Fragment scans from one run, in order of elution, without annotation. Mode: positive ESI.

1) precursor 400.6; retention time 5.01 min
Very strong (50-100%): m/z 319.4, 347.5, 365.5, 383.5, 400.6
Strong (20-50%): m/z 305.4, 337.5, 347.5, 365.4, 400.6

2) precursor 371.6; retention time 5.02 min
Very strong (50-100%): m/z 89.1, 133.2
Medium (5-20%): m/z 130.2, 177.3, 291.4, 319.4, 337.5, 354.5, 355.5, 371.6

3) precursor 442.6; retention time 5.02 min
Very strong (50-100%): m/z 407.5, 425.6, 442.6
Strong (20-50%): m/z 173.5, 343.5, 361.5, 379.5, 389.5, 407.5, 425.5

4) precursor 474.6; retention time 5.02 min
Very strong (50-100%): m/z 393.5, 421.5, 421.6, 439.6, 439.6, 474.7, 474.7
Strong (20-50%): m/z 173.5, 411.5, 457.6

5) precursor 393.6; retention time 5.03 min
Very strong (50-100%): m/z 393.6
Strong (20-50%): m/z 393.6
Medium (5-20%): m/z 361.5, 375.5, 376.5, 393.5, 393.6
Weak (0-5%): m/z 120.2, 333.5, 375.5

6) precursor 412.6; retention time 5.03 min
Very strong (50-100%): m/z 331.4, 377.5, 395.5, 412.6, 412.6, 412.6
Strong (20-50%): m/z 349.5, 359.5, 377.5, 394.5

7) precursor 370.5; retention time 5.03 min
Very strong (50-100%): m/z 89.1, 133.2
Strong (20-50%): m/z 173.5, 289.4, 307.4, 335.4, 353.5, 370.5, 370.6, 370.6

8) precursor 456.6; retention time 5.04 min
Very strong (50-100%): m/z 403.5, 421.5, 421.6, 439.6, 456.6, 456.7
Strong (20-50%): m/z 357.5, 375.5, 403.5, 439.6

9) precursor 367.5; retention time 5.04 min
Very strong (50-100%): m/z 367.6
Strong (20-50%): m/z 233.4
Medium (5-20%): m/z 350.5, 350.6, 367.5
Weak (0-5%): m/z 204.4, 327.4, 335.5, 349.5, 367.6

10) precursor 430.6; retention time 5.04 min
Very strong (50-100%): m/z 377.5, 395.5, 413.6
Strong (20-50%): m/z 331.4, 335.4, 349.5, 367.5, 395.5, 430.6, 430.6

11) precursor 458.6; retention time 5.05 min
Very strong (50-100%): m/z 405.5, 423.5, 441.6
Strong (20-50%): m/z 377.5, 395.5, 405.6, 409.5, 423.6, 424.6, 458.6

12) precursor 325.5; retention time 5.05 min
Very strong (50-100%): m/z 275.4, 325.5, 325.5
Strong (20-50%): m/z 59.1, 138.2, 208.3, 293.4, 307.4, 308.4, 325.5

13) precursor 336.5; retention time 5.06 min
Very strong (50-100%): m/z 336.6
Medium (5-20%): m/z 305.4, 318.5, 319.4
Weak (0-5%): m/z 120.2, 276.4, 277.4, 287.4

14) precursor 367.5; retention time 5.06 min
Very strong (50-100%): m/z 367.6
Medium (5-20%): m/z 233.4, 335.5, 350.5, 350.6, 367.5, 367.6
Weak (0-5%): m/z 173.5, 349.5, 350.5

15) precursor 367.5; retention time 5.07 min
Very strong (50-100%): m/z 367.6
Medium (5-20%): m/z 233.4, 327.4, 335.5, 349.5, 350.5, 350.6, 367.5, 367.6
Weak (0-5%): m/z 173.5

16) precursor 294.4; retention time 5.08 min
Very strong (50-100%): m/z 262.4, 294.4, 294.5
Strong (20-50%): m/z 294.5
Medium (5-20%): m/z 174.3, 189.3, 202.3, 234.3, 276.4, 294.4

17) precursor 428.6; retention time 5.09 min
Very strong (50-100%): m/z 393.5, 393.5, 411.5
Strong (20-50%): m/z 301.4, 333.4, 347.5, 365.5, 375.5, 375.5, 428.6

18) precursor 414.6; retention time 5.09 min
Very strong (50-100%): m/z 335.4, 353.5, 363.5, 381.5, 399.5
Strong (20-50%): m/z 239.4, 317.4, 318.6, 363.5, 381.5

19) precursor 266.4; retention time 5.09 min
Very strong (50-100%): m/z 248.4
Strong (20-50%): m/z 266.4, 266.4, 266.4, 266.5
Medium (5-20%): m/z 101.2, 139.2, 188.3, 234.3, 248.3

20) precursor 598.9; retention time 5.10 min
Very strong (50-100%): m/z 184.3
Strong (20-50%): m/z 142.2
Medium (5-20%): m/z 102.2, 124.2, 125.2, 170.2, 185.3, 216.3, 598.8
Weak (0-5%): m/z 128.2

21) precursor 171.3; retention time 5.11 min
Very strong (50-100%): m/z 93.2, 107.2, 135.2, 153.2
Strong (20-50%): m/z 79.1, 83.2, 95.1, 111.2
Medium (5-20%): m/z 55.1, 67.1

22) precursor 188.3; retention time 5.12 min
Very strong (50-100%): m/z 135.2, 153.2
Strong (20-50%): m/z 93.2, 107.2, 171.3
Medium (5-20%): m/z 79.1, 83.2, 95.1, 111.2
Weak (0-5%): m/z 55.1

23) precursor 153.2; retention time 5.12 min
Very strong (50-100%): m/z 93.2, 95.1, 107.2, 135.2, 153.2
Strong (20-50%): m/z 67.1, 79.1, 111.2
Medium (5-20%): m/z 83.2, 91.1

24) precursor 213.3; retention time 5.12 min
Very strong (50-100%): m/z 91.1, 99.1, 177.3
Strong (20-50%): m/z 71.1, 95.1, 135.2, 149.2, 195.3
Medium (5-20%): m/z 93.2, 131.2

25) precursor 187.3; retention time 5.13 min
Very strong (50-100%): m/z 127.2
Strong (20-50%): m/z 81.2, 95.1, 109.2
Medium (5-20%): m/z 85.1, 88.1, 155.2, 172.3, 173.5, 187.3

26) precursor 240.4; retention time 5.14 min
Very strong (50-100%): m/z 59.1, 103.2
Medium (5-20%): m/z 147.2, 208.3, 223.4, 240.3
Weak (0-5%): m/z 89.1, 133.2, 240.4, 240.4

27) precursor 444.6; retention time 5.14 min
Very strong (50-100%): m/z 363.5, 391.5, 391.5, 409.5, 409.6
Strong (20-50%): m/z 345.5, 381.5, 427.5, 427.6, 444.6

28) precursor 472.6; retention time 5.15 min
Very strong (50-100%): m/z 419.5, 437.6, 455.6, 472.8
Strong (20-50%): m/z 373.5, 391.5, 401.5, 437.5, 437.6, 472.7

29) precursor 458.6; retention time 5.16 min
Very strong (50-100%): m/z 405.5, 423.5, 423.6, 441.6
Strong (20-50%): m/z 363.5, 377.5, 391.5, 395.5, 405.6, 458.6

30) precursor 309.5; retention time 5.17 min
Very strong (50-100%): m/z 120.2, 309.5, 309.5
Strong (20-50%): m/z 59.1, 162.2, 277.4, 292.4
Medium (5-20%): m/z 277.4, 291.4, 309.5

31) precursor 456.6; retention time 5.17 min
Very strong (50-100%): m/z 403.5, 421.5, 421.6, 439.6, 456.6
Strong (20-50%): m/z 357.5, 375.5, 393.5, 403.5, 439.6

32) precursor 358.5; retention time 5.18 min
Very strong (50-100%): m/z 358.6
Strong (20-50%): m/z 89.1, 133.2, 323.4
Medium (5-20%): m/z 277.4, 295.4, 341.5, 341.6, 358.5, 358.6

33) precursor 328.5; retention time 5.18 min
Very strong (50-100%): m/z 117.2
Strong (20-50%): m/z 59.1, 89.1, 311.5
Medium (5-20%): m/z 133.2, 161.2, 177.3
Weak (0-5%): m/z 118.2, 328.5, 328.5

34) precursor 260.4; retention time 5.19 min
Very strong (50-100%): m/z 260.4, 260.5
Strong (20-50%): m/z 160.2, 202.3
Medium (5-20%): m/z 114.2, 159.2, 242.4, 243.4, 260.4
Weak (0-5%): m/z 132.2

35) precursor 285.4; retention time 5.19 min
Very strong (50-100%): m/z 285.4
Medium (5-20%): m/z 61.1, 91.1, 97.2, 119.2, 173.5, 225.4, 285.5, 285.5
Weak (0-5%): m/z 93.2

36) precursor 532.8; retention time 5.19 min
Very strong (50-100%): m/z 323.5
Strong (20-50%): m/z 169.2, 173.3, 173.5, 202.3, 223.3, 324.5, 479.6, 497.7
Medium (5-20%): m/z 181.2

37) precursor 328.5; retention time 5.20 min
Very strong (50-100%): m/z 117.2
Strong (20-50%): m/z 59.1, 89.1, 311.5
Medium (5-20%): m/z 133.2, 161.2, 177.3, 328.5, 328.5
Weak (0-5%): m/z 328.5

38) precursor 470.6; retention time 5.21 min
Very strong (50-100%): m/z 417.5, 417.6, 435.6, 435.6, 453.6, 470.7
Strong (20-50%): m/z 371.5, 389.5, 407.5, 453.6

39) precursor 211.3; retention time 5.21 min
Very strong (50-100%): m/z 165.3, 193.3
Strong (20-50%): m/z 95.1, 111.2, 119.2, 147.2, 151.2, 211.3
Medium (5-20%): m/z 94.2, 119.2

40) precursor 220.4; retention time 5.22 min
Very strong (50-100%): m/z 161.2, 220.4, 220.4
Strong (20-50%): m/z 160.3, 188.3, 203.3, 220.3
Medium (5-20%): m/z 160.2, 202.3, 202.3

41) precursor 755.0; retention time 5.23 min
Very strong (50-100%): m/z 173.5
Medium (5-20%): m/z 138.2, 149.2, 155.3, 156.0, 171.4, 210.2, 296.7, 460.8, 695.9

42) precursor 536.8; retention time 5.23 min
Very strong (50-100%): m/z 138.2, 176.3
Strong (20-50%): m/z 116.2, 144.2, 168.2, 186.3, 301.4, 319.5, 329.5, 361.5

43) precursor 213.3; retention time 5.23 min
Very strong (50-100%): m/z 109.2, 153.2, 213.3
Strong (20-50%): m/z 94.2, 107.2, 107.2, 119.2, 120.2, 153.2, 196.3

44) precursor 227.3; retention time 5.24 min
Very strong (50-100%): m/z 107.2, 167.2
Strong (20-50%): m/z 153.2
Medium (5-20%): m/z 139.2
Weak (0-5%): m/z 93.2, 121.2, 125.2, 149.2, 227.4, 227.4

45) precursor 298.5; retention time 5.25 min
Very strong (50-100%): m/z 298.5
Strong (20-50%): m/z 280.4, 298.5
Medium (5-20%): m/z 87.1, 99.1, 170.3, 184.3, 210.4, 266.4, 298.4

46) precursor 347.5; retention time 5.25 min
Very strong (50-100%): m/z 347.5
Strong (20-50%): m/z 347.5
Medium (5-20%): m/z 124.2, 218.3, 273.4, 315.4, 316.5, 329.5, 347.5, 347.6

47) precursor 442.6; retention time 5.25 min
Very strong (50-100%): m/z 361.5, 389.5, 407.5, 425.6
Strong (20-50%): m/z 343.5, 379.5, 389.5, 407.6, 442.6, 442.6

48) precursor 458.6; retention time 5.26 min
Very strong (50-100%): m/z 407.5, 425.6
Strong (20-50%): m/z 173.5, 347.5, 361.5, 379.5, 389.5, 393.5, 425.5, 443.6

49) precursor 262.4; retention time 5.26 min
Very strong (50-100%): m/z 262.4
Strong (20-50%): m/z 217.3, 220.3
Medium (5-20%): m/z 69.1, 86.2, 149.2, 199.3, 202.3, 234.4
Weak (0-5%): m/z 174.2

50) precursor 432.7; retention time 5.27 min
Very strong (50-100%): m/z 89.1, 133.2, 415.7
Strong (20-50%): m/z 177.3
Medium (5-20%): m/z 87.1, 221.4, 416.7, 432.7
Weak (0-5%): m/z 134.2, 371.6

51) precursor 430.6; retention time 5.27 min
Very strong (50-100%): m/z 377.5, 395.5, 413.6
Strong (20-50%): m/z 331.4, 335.4, 349.5, 367.5, 395.5, 430.6, 430.7

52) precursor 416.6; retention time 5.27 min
Very strong (50-100%): m/z 216.3, 381.5
Strong (20-50%): m/z 123.2, 335.4, 353.5, 363.5, 381.5, 399.5, 416.6
Medium (5-20%): m/z 363.5

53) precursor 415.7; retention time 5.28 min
Very strong (50-100%): m/z 89.1, 133.2, 216.3, 381.5
Strong (20-50%): m/z 335.4, 353.5, 363.5, 363.5, 381.5, 399.5

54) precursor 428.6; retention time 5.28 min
Very strong (50-100%): m/z 347.5, 393.5, 393.5, 411.5
Strong (20-50%): m/z 329.4, 329.5, 365.5, 375.5, 375.5, 428.6

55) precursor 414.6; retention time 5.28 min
Very strong (50-100%): m/z 89.1, 361.5, 379.5, 379.5, 397.5
Strong (20-50%): m/z 133.2, 333.5, 351.5, 397.5, 414.6

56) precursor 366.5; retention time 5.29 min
Very strong (50-100%): m/z 327.4, 335.5, 349.5, 350.5
Strong (20-50%): m/z 290.4, 319.4, 333.5, 335.5, 350.5, 351.5

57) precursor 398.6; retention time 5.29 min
Very strong (50-100%): m/z 317.5, 345.5, 363.5, 363.5, 380.5, 381.5, 381.5, 398.5, 398.6
Strong (20-50%): m/z 335.4

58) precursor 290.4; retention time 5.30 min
Very strong (50-100%): m/z 169.3
Strong (20-50%): m/z 109.2, 127.2, 227.4
Medium (5-20%): m/z 101.2, 111.2, 139.2, 167.3, 273.4, 290.4

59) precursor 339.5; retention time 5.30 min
Very strong (50-100%): m/z 339.5
Strong (20-50%): m/z 251.4, 324.5
Medium (5-20%): m/z 88.1, 203.3, 265.4, 309.5
Weak (0-5%): m/z 175.3, 280.4, 325.5

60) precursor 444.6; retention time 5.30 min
Very strong (50-100%): m/z 393.5, 411.5
Strong (20-50%): m/z 333.4, 347.5, 365.5, 379.5, 383.5, 393.5, 411.6, 429.6

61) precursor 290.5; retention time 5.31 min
Very strong (50-100%): m/z 169.3
Strong (20-50%): m/z 109.2, 127.2, 227.4
Medium (5-20%): m/z 101.2, 111.2, 139.2, 167.3, 185.3, 273.4

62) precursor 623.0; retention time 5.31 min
Very strong (50-100%): m/z 133.2, 243.4, 605.9
Strong (20-50%): m/z 89.1, 111.2, 173.5, 199.3, 606.9
Medium (5-20%): m/z 95.1, 155.2

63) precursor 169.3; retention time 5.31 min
Very strong (50-100%): m/z 81.2, 95.1, 95.2, 109.2, 123.2
Strong (20-50%): m/z 79.1, 99.1, 128.2, 151.2, 169.3

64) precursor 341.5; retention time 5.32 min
Very strong (50-100%): m/z 117.2, 341.5
Strong (20-50%): m/z 88.1, 103.1, 341.5
Medium (5-20%): m/z 203.3, 204.3, 324.5, 325.5, 326.5

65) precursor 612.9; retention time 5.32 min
Very strong (50-100%): m/z 184.3
Strong (20-50%): m/z 125.2, 142.2, 340.5
Medium (5-20%): m/z 124.2, 173.5, 185.3, 216.3, 559.7, 612.9

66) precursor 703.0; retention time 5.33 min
Very strong (50-100%): m/z 144.2, 182.3, 255.4, 670.9, 703.0
Strong (20-50%): m/z 150.2, 173.5, 210.3, 269.4, 642.9

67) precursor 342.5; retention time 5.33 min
Very strong (50-100%): m/z 117.2
Strong (20-50%): m/z 103.1
Medium (5-20%): m/z 203.3, 267.4, 282.4, 307.4, 325.5, 342.5, 342.5, 342.5

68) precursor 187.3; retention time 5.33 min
Very strong (50-100%): m/z 95.2, 123.2
Strong (20-50%): m/z 79.1, 81.2
Medium (5-20%): m/z 67.1, 105.2, 141.2, 151.2, 169.3, 187.3

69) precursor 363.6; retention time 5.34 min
Very strong (50-100%): m/z 363.6
Strong (20-50%): m/z 363.6
Medium (5-20%): m/z 363.5, 363.6
Weak (0-5%): m/z 105.2, 173.5, 319.5, 331.5, 345.5, 363.5

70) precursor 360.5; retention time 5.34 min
Very strong (50-100%): m/z 360.5
Strong (20-50%): m/z 360.6
Weak (0-5%): m/z 86.2, 146.3, 176.3, 279.4, 297.4, 307.4, 325.5, 342.5

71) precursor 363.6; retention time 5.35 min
Very strong (50-100%): m/z 363.6
Strong (20-50%): m/z 363.6
Medium (5-20%): m/z 319.5, 363.5, 363.6
Weak (0-5%): m/z 105.2, 331.5, 345.5, 346.5, 363.5

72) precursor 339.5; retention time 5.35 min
Very strong (50-100%): m/z 339.5
Strong (20-50%): m/z 251.4, 324.5
Medium (5-20%): m/z 88.1, 265.4, 307.4, 309.5, 322.4, 339.5
Weak (0-5%): m/z 124.2

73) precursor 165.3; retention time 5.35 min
Very strong (50-100%): m/z 119.2, 121.2, 123.2, 165.3
Strong (20-50%): m/z 79.1, 91.1, 95.1, 105.2, 137.2, 147.2

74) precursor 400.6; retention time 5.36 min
Very strong (50-100%): m/z 321.4, 339.4, 349.5, 367.5, 367.5, 385.5
Strong (20-50%): m/z 303.4, 321.5, 339.5, 385.5

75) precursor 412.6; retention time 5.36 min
Very strong (50-100%): m/z 377.5, 395.5, 412.6, 412.6
Strong (20-50%): m/z 331.4, 349.5, 359.5, 377.5, 394.5, 395.6

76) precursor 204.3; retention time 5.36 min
Very strong (50-100%): m/z 123.2, 187.3
Strong (20-50%): m/z 81.2, 95.2, 141.2, 151.2, 169.3, 204.3, 204.4
Medium (5-20%): m/z 79.1

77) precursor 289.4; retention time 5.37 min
Very strong (50-100%): m/z 289.4
Strong (20-50%): m/z 99.1, 169.3, 242.3, 257.4
Medium (5-20%): m/z 109.2, 127.2, 168.3, 227.4, 289.4

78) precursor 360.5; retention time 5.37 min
Very strong (50-100%): m/z 360.5, 360.6
Medium (5-20%): m/z 86.2, 146.3, 217.4, 279.4, 307.4, 325.5, 343.5
Weak (0-5%): m/z 297.4

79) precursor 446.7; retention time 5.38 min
Very strong (50-100%): m/z 89.1, 103.1, 133.2, 429.7
Strong (20-50%): m/z 87.1, 411.5, 446.7, 446.7
Medium (5-20%): m/z 177.3, 393.5

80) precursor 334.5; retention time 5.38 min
Very strong (50-100%): m/z 334.5
Medium (5-20%): m/z 316.5, 334.5, 334.6
Weak (0-5%): m/z 173.5, 293.4, 303.4, 317.4, 317.5, 334.5

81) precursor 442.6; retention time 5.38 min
Very strong (50-100%): m/z 389.5, 407.5, 425.6
Strong (20-50%): m/z 343.5, 347.5, 361.5, 379.5, 393.5, 407.6, 442.6

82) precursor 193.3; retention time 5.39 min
Very strong (50-100%): m/z 59.1, 193.3
Strong (20-50%): m/z 105.2, 134.2, 161.2, 193.3, 193.3, 193.4
Medium (5-20%): m/z 133.2, 133.2

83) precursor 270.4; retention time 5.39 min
Very strong (50-100%): m/z 270.4, 270.4, 270.5, 270.5
Strong (20-50%): m/z 178.3, 210.3, 238.3, 252.4, 253.4, 270.4

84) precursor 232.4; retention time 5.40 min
Very strong (50-100%): m/z 160.3
Strong (20-50%): m/z 174.3, 202.3, 216.4
Medium (5-20%): m/z 114.2, 132.2, 173.5, 174.3, 216.3, 219.3

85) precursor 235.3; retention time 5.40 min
Very strong (50-100%): m/z 235.3, 235.4
Strong (20-50%): m/z 132.2, 175.3, 203.4, 235.4
Medium (5-20%): m/z 173.5, 175.2, 203.3, 235.4

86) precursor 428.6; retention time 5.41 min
Very strong (50-100%): m/z 393.5, 393.5, 411.5
Strong (20-50%): m/z 333.4, 347.5, 365.5, 375.5, 375.5, 411.6, 428.6

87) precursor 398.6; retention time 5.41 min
Very strong (50-100%): m/z 345.5, 363.5, 363.5, 381.5, 381.5, 398.5, 398.6
Strong (20-50%): m/z 317.4, 335.4, 380.5

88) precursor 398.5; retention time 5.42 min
Very strong (50-100%): m/z 335.4, 345.5, 363.5, 380.5, 381.5, 398.6
Strong (20-50%): m/z 173.5, 317.5, 366.5

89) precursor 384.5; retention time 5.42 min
Very strong (50-100%): m/z 323.4, 351.5, 351.5, 369.4
Strong (20-50%): m/z 273.4, 305.4, 324.3, 333.5, 369.5, 369.5

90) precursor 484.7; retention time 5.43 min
Very strong (50-100%): m/z 431.6, 449.6, 449.6, 467.6, 484.7
Strong (20-50%): m/z 403.5, 421.6, 450.6, 468.6, 484.7

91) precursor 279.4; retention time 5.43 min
Very strong (50-100%): m/z 72.2
Strong (20-50%): m/z 279.4, 279.4
Medium (5-20%): m/z 120.2, 219.3, 247.4, 279.4
Weak (0-5%): m/z 149.2, 261.4, 279.5

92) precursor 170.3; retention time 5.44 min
Very strong (50-100%): m/z 55.1, 83.2, 97.2, 107.2, 125.2, 170.3
Strong (20-50%): m/z 57.1, 79.1, 124.2, 142.3

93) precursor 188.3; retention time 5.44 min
Very strong (50-100%): m/z 170.3
Strong (20-50%): m/z 55.1, 83.2, 97.2, 107.2, 125.2, 135.2, 142.3, 153.2
Medium (5-20%): m/z 114.2

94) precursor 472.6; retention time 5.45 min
Very strong (50-100%): m/z 419.5, 437.6, 455.6, 472.7
Strong (20-50%): m/z 359.5, 377.5, 391.5, 409.6, 419.6, 437.6

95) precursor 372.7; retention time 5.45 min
Very strong (50-100%): m/z 372.7
Strong (20-50%): m/z 114.2, 242.4, 259.5
Medium (5-20%): m/z 146.3, 227.4, 337.5, 355.5, 355.6, 372.6

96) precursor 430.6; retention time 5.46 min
Very strong (50-100%): m/z 349.5, 377.5, 395.5, 413.6
Strong (20-50%): m/z 317.4, 335.4, 363.5, 367.5, 413.5, 430.7

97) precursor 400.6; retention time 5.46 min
Very strong (50-100%): m/z 170.2, 365.5, 383.5
Strong (20-50%): m/z 319.4, 337.5, 347.5, 347.5, 365.5, 400.6, 400.6

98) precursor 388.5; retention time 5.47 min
Very strong (50-100%): m/z 353.5, 388.6
Strong (20-50%): m/z 275.4, 293.4, 307.4, 325.5, 335.4, 371.5, 388.6, 388.6

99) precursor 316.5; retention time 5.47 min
Very strong (50-100%): m/z 316.5
Strong (20-50%): m/z 316.5
Medium (5-20%): m/z 216.3, 285.4
Weak (0-5%): m/z 186.3, 225.3, 280.5, 281.4, 299.4, 316.5

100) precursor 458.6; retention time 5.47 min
Very strong (50-100%): m/z 405.5, 423.5, 423.6, 441.6
Strong (20-50%): m/z 89.1, 377.5, 395.5, 405.6, 409.5, 458.6

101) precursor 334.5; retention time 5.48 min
Very strong (50-100%): m/z 334.5
Strong (20-50%): m/z 120.2, 334.6
Medium (5-20%): m/z 123.2, 176.3, 293.4, 303.4, 334.5, 334.5, 334.5

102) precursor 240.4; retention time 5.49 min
Very strong (50-100%): m/z 240.4
Strong (20-50%): m/z 240.4
Medium (5-20%): m/z 107.2, 138.2, 166.3, 173.5, 180.3, 194.3, 208.3, 222.3

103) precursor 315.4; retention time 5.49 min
Very strong (50-100%): m/z 315.5
Strong (20-50%): m/z 149.2
Medium (5-20%): m/z 100.2, 220.4, 261.5, 279.5, 297.5, 315.4, 315.5
Weak (0-5%): m/z 299.4

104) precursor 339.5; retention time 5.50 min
Very strong (50-100%): m/z 88.1, 307.4, 322.4, 339.5, 339.5
Strong (20-50%): m/z 103.1, 175.3, 203.3, 280.4, 308.4

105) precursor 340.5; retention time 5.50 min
Very strong (50-100%): m/z 88.1, 340.5, 340.6
Strong (20-50%): m/z 103.1, 203.3, 280.4, 340.5
Medium (5-20%): m/z 87.1, 89.1, 323.4

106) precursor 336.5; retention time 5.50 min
Very strong (50-100%): m/z 336.6
Medium (5-20%): m/z 305.4, 336.5, 336.5
Weak (0-5%): m/z 122.2, 305.5, 318.4, 318.5, 336.4, 336.6

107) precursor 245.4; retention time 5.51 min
Very strong (50-100%): m/z 72.2, 146.3
Strong (20-50%): m/z 86.2
Medium (5-20%): m/z 55.1, 245.4, 245.4
Weak (0-5%): m/z 121.2, 228.3, 245.4, 245.4

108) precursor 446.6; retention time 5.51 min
Very strong (50-100%): m/z 393.5, 411.5, 446.7
Strong (20-50%): m/z 351.5, 365.5, 383.5, 393.5, 411.6, 429.6, 446.6

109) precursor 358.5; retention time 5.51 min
Very strong (50-100%): m/z 173.5, 279.4, 307.4, 325.5, 329.4
Strong (20-50%): m/z 219.3, 247.3, 265.4, 325.4, 343.5

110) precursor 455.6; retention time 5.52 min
Very strong (50-100%): m/z 358.6, 421.6, 455.7, 455.8
Strong (20-50%): m/z 375.5, 403.5, 421.5, 438.6, 439.6, 439.6

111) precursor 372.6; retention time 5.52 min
Very strong (50-100%): m/z 117.2
Strong (20-50%): m/z 89.1, 133.2, 355.5
Medium (5-20%): m/z 118.2, 161.2, 177.3, 337.5, 355.5, 372.6

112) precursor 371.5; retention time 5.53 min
Very strong (50-100%): m/z 117.2
Strong (20-50%): m/z 89.1, 133.2, 337.5, 355.5
Medium (5-20%): m/z 129.2, 161.2, 291.4, 319.4, 355.5

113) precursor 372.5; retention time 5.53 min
Very strong (50-100%): m/z 117.2
Strong (20-50%): m/z 89.1, 133.2, 355.5
Medium (5-20%): m/z 161.2, 173.5, 177.3, 337.5, 355.5, 372.6

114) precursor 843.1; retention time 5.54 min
Very strong (50-100%): m/z 173.5
Strong (20-50%): m/z 173.5
Medium (5-20%): m/z 126.2, 309.9, 336.6, 464.7, 529.5, 550.3, 730.1, 843.2

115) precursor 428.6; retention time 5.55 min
Very strong (50-100%): m/z 393.5, 393.5, 411.5, 411.7
Strong (20-50%): m/z 347.5, 365.5, 375.5, 375.5, 411.6, 428.6

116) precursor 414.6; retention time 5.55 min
Very strong (50-100%): m/z 381.5, 399.5
Strong (20-50%): m/z 321.4, 335.4, 349.4, 353.5, 363.5, 363.5, 367.5, 381.5

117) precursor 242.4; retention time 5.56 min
Very strong (50-100%): m/z 224.4, 242.4, 242.4
Strong (20-50%): m/z 122.2, 150.2, 169.3, 182.3, 210.3, 242.4, 242.4

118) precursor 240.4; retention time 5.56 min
Very strong (50-100%): m/z 84.2
Strong (20-50%): m/z 85.2, 181.3
Medium (5-20%): m/z 93.2, 135.2, 163.2, 195.3, 205.3, 209.3, 224.4

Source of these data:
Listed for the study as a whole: Synechococcus, environmental samples
Acquired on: Orbitrap ID-X
Study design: Interlaboratory comparison of LC-MS analysis of marine dissolved organic matter and algal extracts. Samples include algal extracts (A), a mixture (M), and dilutions/mixtures thereof, with blanks and QC mixes measured in triplicate in positive mode.
This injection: material: marine dissolved organic matter; extract: PPL solid-phase extraction; method: Orbitrap ID-X, positive mode, MS2
Project: DOM Interlab-LCMS 2021 - lab13
